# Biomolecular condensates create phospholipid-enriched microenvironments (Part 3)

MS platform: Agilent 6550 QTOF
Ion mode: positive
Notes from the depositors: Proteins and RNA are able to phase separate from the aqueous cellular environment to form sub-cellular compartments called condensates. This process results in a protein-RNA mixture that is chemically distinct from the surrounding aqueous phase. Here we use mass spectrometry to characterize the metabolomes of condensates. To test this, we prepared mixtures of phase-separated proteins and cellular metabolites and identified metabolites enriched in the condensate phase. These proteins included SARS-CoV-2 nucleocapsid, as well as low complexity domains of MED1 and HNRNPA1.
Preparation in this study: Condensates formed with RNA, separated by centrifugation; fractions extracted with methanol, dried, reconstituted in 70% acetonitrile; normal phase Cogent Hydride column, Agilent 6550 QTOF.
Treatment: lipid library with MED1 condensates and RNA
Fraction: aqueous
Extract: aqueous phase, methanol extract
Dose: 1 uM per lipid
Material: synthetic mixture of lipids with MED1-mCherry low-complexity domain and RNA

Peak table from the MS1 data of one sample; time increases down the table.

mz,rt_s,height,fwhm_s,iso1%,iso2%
149.023,510,2.3e4,116,-,-
213.185,510,2.0e4,120,-,-
227.163,510,1.4e4,93,-,-
230.176,510,8.5e3,62,-,-
269.247,511,1.6e4,102,-,-
415.213,511,9.9e3,83,-,-
192.123,512,3.6e4,10,-,-
222.120,512,1.9e4,104,-,-
173.056,512,1.5e4,21,-,-
283.264,512,1.1e4,75,-,-
280.191,512,9.2e3,74,-,-
134.081,512,8.5e3,14,-,-
775.593,512,7.4e3,34,-,-
152.071,512,7.4e3,43,-,-
349.346,512,6.8e3,32,-,-
209.156,513,2.5e4,126,22,-
273.181,513,9.3e3,73,-,-
261.221,513,5.6e3,48,-,-
237.221,514,4.5e4,183,20,-
277.181,514,3.6e4,138,-,-
263.235,514,2.3e4,124,-,-
315.258,514,1.2e4,28,-,-
271.226,514,1.2e4,77,-,-
279.269,514,8.2e3,63,-,-
285.175,514,7.8e3,38,-,-
278.209,514,6.7e3,47,-,-
191.105,514,6.4e3,48,-,-
350.058,514,6.2e3,30,-,-
275.256,514,6.1e3,46,-,-
208.154,515,4.6e4,7,-,-
208.169,515,3.2e4,50,-,-
774.590,515,2.1e4,88,-,-
338.342,515,1.9e4,93,-,-
213.149,515,1.2e4,89,-,-
241.182,515,1.1e4,89,-,-
255.194,515,1.1e4,75,-,-
755.534,515,1.0e4,14,-,-
341.305,515,9.1e3,26,-,-
261.242,515,8.5e3,63,-,-
181.122,515,7.7e3,49,-,-
399.355,515,7.4e3,7,-,-
250.182,515,7.2e3,61,-,-
303.269,515,6.7e3,58,-,-
386.260,515,6.6e3,45,-,-
275.236,515,6.5e3,44,-,-
279.160,516,2.4e4,115,-,-
292.191,516,1.9e4,101,-,-
313.274,516,1.3e4,91,-,-
254.175,516,9.6e3,63,-,-
259.158,516,7.4e3,26,-,-
232.155,516,7.1e3,50,-,-
305.272,516,6.0e3,27,-,-
328.279,516,5.9e3,21,-,-
339.338,516,5.5e3,18,-,-
195.109,516,5.2e3,5,-,-
244.193,516,5.0e3,20,-,-
696.438,517,4.3e4,15,36,-
266.212,517,1.6e4,97,-,-
277.252,517,1.5e4,94,-,-
255.123,517,1.4e4,87,-,-
346.010,517,1.2e4,75,-,-
278.182,517,1.1e4,90,-,-
297.278,517,9.1e3,75,-,-
329.271,517,8.6e3,24,-,-
308.189,517,7.4e3,35,-,-
123.082,517,7.4e3,49,-,-
230.142,517,6.8e3,47,-,-
245.181,517,6.5e3,13,-,-
238.180,517,6.1e3,28,-,-
207.066,517,6.1e3,45,-,-
185.120,517,5.5e3,6,-,-
236.130,517,5.4e3,41,-,-
275.163,517,5.0e3,39,-,-
169.122,517,4.9e3,29,-,-
359.044,517,4.7e3,7,-,-
307.300,518,1.9e4,95,-,-
238.145,518,1.8e4,78,-,-
285.241,518,1.4e4,91,-,-
309.206,518,1.0e4,74,-,-
165.055,518,9.9e3,72,-,-
273.208,518,9.7e3,66,-,-
308.280,518,8.2e3,61,-,-
171.112,518,8.1e3,23,-,-
269.175,518,7.8e3,50,-,-
261.164,518,7.2e3,15,-,-
286.236,518,6.7e3,39,-,-
255.158,518,6.3e3,7,-,-
236.096,518,6.0e3,19,-,-
663.455,518,5.9e3,48,-,-
313.145,518,5.8e3,41,-,-
344.284,518,5.6e3,22,-,-
317.284,518,5.5e3,22,-,-
292.226,518,5.3e3,44,-,-
214.145,518,4.5e3,15,-,-
288.210,518,4.4e3,6,-,-
226.152,519,4.3e4,128,-,-
792.629,519,1.6e4,75,63,-
265.253,519,1.1e4,75,-,-
205.159,519,1.1e4,64,-,-
313.199,519,1.0e4,13,-,-
243.195,519,1.0e4,70,-,-
253.144,519,9.1e3,66,-,-
756.034,519,8.4e3,15,-,-
228.232,519,8.4e3,64,-,-
176.103,519,7.6e3,49,-,-
282.279,519,7.5e3,59,-,-
303.199,519,7.5e3,41,-,-
89.035,519,6.9e3,25,-,-
109.101,519,6.3e3,45,-,-
153.093,519,5.7e3,47,-,-
442.282,519,5.2e3,6,-,-
119.088,519,5.0e3,24,-,-
295.203,520,3.8e4,135,-,-
674.463,520,1.8e4,86,51,-
335.331,520,1.5e4,91,37,-
196.170,520,1.5e4,75,-,-
354.232,520,1.4e4,89,-,-
276.194,520,1.1e4,25,-,-
410.255,520,1.0e4,9,-,-
250.988,520,1.0e4,44,-,-
243.164,520,8.0e3,48,-,-
256.192,520,7.7e3,60,-,-
169.089,520,6.9e3,26,-,-
111.044,520,6.7e3,8,-,-
332.183,520,6.1e3,22,-,-
102.091,520,6.0e3,45,-,-
356.247,520,5.3e3,32,-,-
201.112,520,5.0e3,43,-,-
219.138,521,4.5e4,79,-,-
329.244,521,1.7e4,57,-,-
236.166,521,1.5e4,97,-,-
323.185,521,1.1e4,71,-,-
289.249,521,9.2e3,64,-,-
341.200,521,9.0e3,63,-,-
212.170,521,7.1e3,51,-,-
428.272,521,6.0e3,6,-,-
358.288,521,5.6e3,13,-,-
214.185,521,5.0e3,44,-,-
340.223,521,4.6e3,9,-,-
270.249,521,4.5e3,13,-,-
302.198,522,3.1e4,175,-,-
219.174,522,1.1e4,71,-,-
269.139,522,1.0e4,74,-,-
284.295,522,7.6e3,48,-,-
183.102,522,7.5e3,49,-,-
318.226,522,4.3e3,5,-,-
241.216,523,1.8e4,112,-,-
791.562,523,1.6e4,14,83,-
148.061,523,1.5e4,22,-,-
206.079,523,1.4e4,37,-,-
307.201,523,1.3e4,92,-,-
427.282,523,1.1e4,64,-,-
257.210,523,1.1e4,68,-,-
327.289,523,1.1e4,48,-,-
231.158,523,7.3e3,12,-,-
341.242,523,7.0e3,32,-,-
317.209,523,5.6e3,27,-,-
267.230,523,5.3e3,43,-,-
353.304,523,5.2e3,36,-,-
298.206,523,4.8e3,38,-,-
332.242,523,4.5e3,10,-,-
219.062,523,4.3e3,7,-,-
482.408,523,4.0e3,12,-,-
327.263,524,2.0e4,94,-,-
239.163,524,1.2e4,22,-,-
215.165,524,7.5e3,55,-,-
64.015,524,7.2e3,49,-,-
163.076,524,7.1e3,48,-,-
372.251,524,7.0e3,49,-,-
276.160,524,6.7e3,12,-,-
216.159,524,5.3e3,42,-,-
202.144,524,4.6e3,20,-,-
153.064,524,4.5e3,17,-,-
256.129,524,4.2e3,6,-,-
346.252,524,4.1e3,12,-,-
131.045,525,4.3e4,12,-,-
353.235,525,2.9e4,124,-,-
358.210,525,2.5e4,9,23,-
267.159,525,1.4e4,89,-,-
239.157,525,1.3e4,11,-,-
299.257,525,1.2e4,90,-,-
363.164,525,8.4e3,10,-,-
256.263,525,7.5e3,58,-,-
356.312,525,6.5e3,44,-,-
600.137,525,5.7e3,8,-,-
274.201,525,5.6e3,14,-,-
406.015,525,5.6e3,9,-,-
291.160,525,5.3e3,9,-,-
384.340,525,5.0e3,10,-,-
233.114,525,4.8e3,8,-,-
248.202,525,4.6e3,7,-,-
602.114,525,4.4e3,7,-,-
401.211,525,4.4e3,5,-,-
158.154,525,4.3e3,7,-,-
277.104,526,2.3e4,13,-,-
383.328,526,1.7e4,61,-,-
146.045,526,1.3e4,11,-,-
217.083,526,1.0e4,23,-,-
580.131,526,8.2e3,11,-,-
302.039,526,6.2e3,9,-,-
331.223,526,6.0e3,44,-,-
169.168,526,5.0e3,8,-,-
141.114,526,5.0e3,7,-,-
571.122,526,4.5e3,6,-,-
609.086,526,3.4e3,6,-,-
306.130,527,5.1e4,34,-,-
233.077,527,3.2e4,16,-,-
199.169,527,1.6e4,101,-,-
208.123,527,1.4e4,7,-,-
152.107,527,4.8e3,18,-,-
181.051,527,4.7e3,9,-,-
288.252,527,4.1e3,5,-,-
438.380,527,4.1e3,17,-,-
185.092,528,4.3e4,39,11,-
149.060,528,1.2e4,89,-,-
196.135,528,7.4e3,39,-,-
427.385,528,5.9e3,47,-,-
236.201,528,5.2e3,30,-,-
342.060,528,4.5e3,8,-,-
249.222,529,1.6e4,99,-,-
343.295,529,9.3e3,9,-,-
199.135,529,8.5e3,23,-,-
226.075,529,7.7e3,10,-,-
634.077,529,6.8e3,8,-,-
211.132,529,6.3e3,37,-,-
342.291,529,5.6e3,4,-,-
58.064,529,5.5e3,7,-,-
242.218,529,4.6e3,13,-,-
295.263,529,4.6e3,19,-,-
700.422,529,4.5e3,6,-,-
340.219,529,4.4e3,12,-,-
180.138,529,4.0e3,10,-,-
179.110,529,3.7e3,6,-,-
60.044,530,4.3e4,439,-,-
144.066,530,3.6e4,9,-,-
209.118,530,3.6e4,124,-,-
235.170,530,1.8e4,96,-,-
162.076,530,1.6e4,11,-,-
413.337,530,1.3e4,89,-,-
612.093,530,1.0e4,11,-,-
284.128,530,8.3e3,12,-,-
221.189,530,6.1e3,48,-,-
614.090,530,5.8e3,5,-,-
453.406,530,5.3e3,6,-,-
395.313,530,5.1e3,34,-,-
285.135,530,4.4e3,11,-,-
248.236,530,4.0e3,15,-,-
209.190,531,2.1e4,109,-,-
313.247,531,2.0e4,35,-,-
355.297,531,1.9e4,78,-,-
224.209,531,1.2e4,94,-,-
215.128,531,1.0e4,70,-,-
227.129,531,5.6e3,20,-,-
280.253,531,5.5e3,11,-,-
234.149,531,5.3e3,27,-,-
139.111,531,4.9e3,24,-,-
299.163,531,4.9e3,18,-,-
400.333,531,4.6e3,17,-,-
427.312,531,4.5e3,21,-,-
179.143,531,4.4e3,13,-,-
415.351,531,4.2e3,9,-,-
137.096,531,4.1e3,10,-,-
240.163,531,4.0e3,12,-,-
426.213,532,8.6e3,15,-,-
328.215,532,7.8e3,64,-,-
410.219,532,7.2e3,17,-,-
330.257,532,6.2e3,44,-,-
235.204,532,5.6e3,40,-,-
171.107,532,5.5e3,12,-,-
146.081,532,5.0e3,12,-,-
250.222,532,4.9e3,36,-,-
468.967,532,4.7e3,5,-,-
411.389,532,4.4e3,5,-,-
215.073,533,1.2e4,6,-,-
202.180,533,9.8e3,10,-,-
210.117,533,9.1e3,56,-,-
203.148,533,6.4e3,45,-,-
777.547,533,6.2e3,12,78,-
42.032,533,5.4e3,29,-,-
272.225,533,5.2e3,34,-,-
450.093,533,4.6e3,7,-,-
470.100,533,4.4e3,4,-,-
121.051,534,2.2e4,112,-,-
257.182,534,1.1e4,52,-,-
358.223,534,6.1e3,25,-,-
231.178,534,5.0e3,39,-,-
290.283,534,4.6e3,17,-,-
367.256,534,4.6e3,14,-,-
205.083,535,3.7e4,20,-,-
287.196,535,1.2e4,73,-,-
722.510,535,9.5e3,64,-,-
443.347,535,7.2e3,45,-,-
141.091,535,6.9e3,49,-,-
457.363,535,6.1e3,40,-,-
86.060,535,5.6e3,33,-,-
291.012,535,5.5e3,6,-,-
358.286,535,5.5e3,13,-,-
833.655,535,5.5e3,35,-,-
114.065,535,5.0e3,12,-,-
276.268,535,4.9e3,38,-,-
414.347,535,4.6e3,36,-,-
166.122,535,4.2e3,30,-,-
222.186,535,3.9e3,7,-,-
251.134,535,3.8e3,10,-,-
313.199,536,1.1e4,24,-,-
301.239,536,1.0e4,68,-,-
287.227,536,1.0e4,66,-,-
399.355,536,8.2e3,37,-,-
259.157,536,6.6e3,14,-,-
409.271,536,5.1e3,35,-,-
618.088,536,4.9e3,5,-,-
415.240,536,4.1e3,15,-,-
153.061,536,3.9e3,8,-,-
329.097,536,3.9e3,6,-,-
220.170,537,1.9e4,112,-,-
371.289,537,1.8e4,71,-,-
271.199,537,1.4e4,47,-,-
185.154,537,1.3e4,75,-,-
276.233,537,3.9e3,9,-,-
336.236,538,2.2e4,82,-,-
299.231,538,1.8e4,97,-,-
219.100,538,1.4e4,66,-,-
395.256,538,9.4e3,63,-,-
813.574,538,9.3e3,14,86,-
233.191,538,5.7e3,46,-,-
318.314,538,4.8e3,8,-,-
181.159,538,4.2e3,13,-,-
220.094,538,3.5e4,23,-,-
120.065,538,1.3e4,11,-,-
711.013,538,1.1e4,8,44,97
349.306,538,9.7e3,43,-,-
259.205,538,8.2e3,9,-,-
647.102,538,8.0e3,8,-,-
379.250,538,7.4e3,23,-,-
368.096,538,6.3e3,27,-,-
183.077,538,6.2e3,9,-,-
453.402,538,5.8e3,24,-,-
281.176,538,5.4e3,22,-,-
342.291,538,5.4e3,22,-,-
365.132,538,5.3e3,13,-,-
649.099,538,5.3e3,6,-,-
474.961,538,5.2e3,6,-,-
412.377,538,4.1e3,8,-,-
425.405,538,4.1e3,8,-,-
216.124,540,4.3e4,11,17,-
369.311,540,1.8e4,85,31,-
154.086,540,1.7e4,86,-,-
364.099,540,1.2e4,9,-,-
709.016,540,1.0e4,12,-,-
327.289,540,1.0e4,11,-,-
335.148,540,9.1e3,50,-,-
208.134,540,9.0e3,23,-,-
376.993,540,8.4e3,8,-,-
314.265,540,6.2e3,20,-,-
167.107,540,5.9e3,22,-,-
355.229,540,5.9e3,8,-,-
214.122,540,5.6e3,42,-,-
72.044,540,4.9e3,14,-,-
245.125,540,4.7e3,17,-,-
378.990,540,4.4e3,6,-,-
304.299,540,4.3e3,26,-,-
473.265,540,4.8e4,129,-,-
740.464,540,2.7e4,17,39,-
357.275,540,1.9e4,63,-,-
367.224,540,1.6e4,73,-,-
399.249,540,1.1e4,64,-,-
213.088,540,9.4e3,11,-,-
385.339,540,8.0e3,42,-,-
425.374,540,7.5e3,51,-,-
286.273,540,6.7e3,15,-,-
188.075,540,5.8e3,7,-,-
384.333,540,5.3e3,18,-,-
317.206,540,5.1e3,20,-,-
471.378,540,4.8e3,26,-,-
339.337,540,4.6e3,19,-,-
715.011,540,4.3e3,4,-,-
455.418,540,4.2e3,23,-,-
340.220,540,4.2e3,16,-,-
224.128,542,2.2e4,93,-,-
253.043,542,7.2e3,6,-,-
374.363,542,6.8e3,9,-,-
169.092,542,6.3e3,24,-,-
449.337,542,6.2e3,43,-,-
372.346,542,5.6e3,7,-,-
306.206,542,5.5e3,42,-,-
332.186,542,5.3e3,10,-,-
316.244,542,5.1e3,9,-,-
244.194,542,4.4e3,6,-,-
443.266,542,4.1e3,5,-,-
123.115,542,4.1e3,6,-,-
357.204,542,3.9e3,8,-,-
118.050,542,2.6e4,31,-,-
60.062,542,1.8e4,90,-,-
385.306,542,1.8e4,64,-,-
285.215,542,1.7e4,95,-,-
402.235,542,1.6e4,11,32,-
339.229,542,1.1e4,74,-,-
359.253,542,1.1e4,67,-,-
252.125,542,8.7e3,48,-,-
439.389,542,6.9e3,47,-,-
